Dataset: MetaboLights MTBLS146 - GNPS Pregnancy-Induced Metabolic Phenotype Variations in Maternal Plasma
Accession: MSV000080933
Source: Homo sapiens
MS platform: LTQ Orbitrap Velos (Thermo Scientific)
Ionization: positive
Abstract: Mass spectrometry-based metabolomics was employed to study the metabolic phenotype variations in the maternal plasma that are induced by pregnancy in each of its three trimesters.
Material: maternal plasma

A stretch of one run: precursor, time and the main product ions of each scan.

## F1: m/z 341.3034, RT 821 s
strong (>30%): 285.3258
medium (5-30%): 309.3451 267.3192 201.1344 187.1451 151.1463 137.1440 123.1416 111.1253 109.1357
weak (<5%): 165.1617 125.1398

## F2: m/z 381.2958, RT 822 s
strong (>30%): 363.3945 349.2896 321.2296 283.2654
medium (5-30%): 364.2170 345.3721 337.2864 335.3885 325.3423 319.9958 305.3599 269.0937 267.2370 225.2639 210.2123 189.1965 175.1860 149.1935

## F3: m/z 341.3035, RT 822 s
strong (>30%): 267.3311 249.2749 137.1020 123.1233 111.1345 109.1504
medium (5-30%): 323.3261 309.3044 229.2158 215.1949 201.1364 193.1571 187.0561 173.0722 165.1192 153.1579 151.1320 103.0863

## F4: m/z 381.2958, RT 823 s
strong (>30%): 363.4002 349.3260 345.2956 321.3357 283.3417
medium (5-30%): 371.4111 364.4391 351.1585 337.3570 336.3554 325.3381 322.2792 311.3527 293.1800 281.2646 280.2733 269.3239 209.2410

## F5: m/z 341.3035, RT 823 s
strong (>30%): 137.1468 123.1294 111.1361
medium (5-30%): 309.2899 229.2847 215.2074 201.1487 193.2174 187.1197 173.1403 167.1654 165.1625 153.1555 151.1738 139.1382 125.1393 121.1344 103.1356

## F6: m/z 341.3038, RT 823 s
strong (>30%): 285.3315
medium (5-30%): 309.3000 267.3160 249.2892 151.0908 137.1127 123.1377 111.1341 109.1239
weak (<5%): 201.1082 165.1498 125.0807

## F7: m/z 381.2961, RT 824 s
strong (>30%): 321.3216
medium (5-30%): 353.4138 351.2323 349.3036 345.3680 337.3445 335.3273 325.3152 324.3654 305.3770 301.3630 279.2591 269.2063 255.3150 227.2611 211.1798 210.2536 175.2136

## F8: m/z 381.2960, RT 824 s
strong (>30%): 335.3015 321.2476 283.3430
medium (5-30%): 351.4283 349.3343 347.3048 345.3976 337.2392 336.3632 325.3426 323.2920 301.3210 293.2967 279.2744 274.0652 269.1703 255.2697 210.1196

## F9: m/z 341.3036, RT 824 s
strong (>30%): 123.1563 109.1406
medium (5-30%): 323.3088 277.3014 243.2702 229.2646 215.2110 201.1469 187.1432 179.1807 177.1926 167.1954 163.1971 159.1528 151.1637 149.1559 139.1371 103.1172

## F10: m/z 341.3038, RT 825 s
strong (>30%): 285.3364
medium (5-30%): 309.3142 267.2935 249.2795 151.1770 137.1667 109.1182
weak (<5%): 323.3031 215.1729 201.1504 187.1167 165.1681 125.1302

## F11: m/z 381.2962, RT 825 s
strong (>30%): 363.4401 345.3368 321.3439
medium (5-30%): 372.2971 353.3737 351.2811 349.3748 336.2792 335.3619 325.2337 322.3716 311.3384 291.3150 269.1834 253.2738 210.1903 189.2363 175.1960

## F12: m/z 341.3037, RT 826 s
strong (>30%): 249.3111 151.1726 137.1631 123.1546 111.1518 109.1463
medium (5-30%): 323.3715 309.3284 277.3241 265.2928 243.3013 229.2151 215.2612 201.2203 187.1294 179.1444 173.1024 165.2004
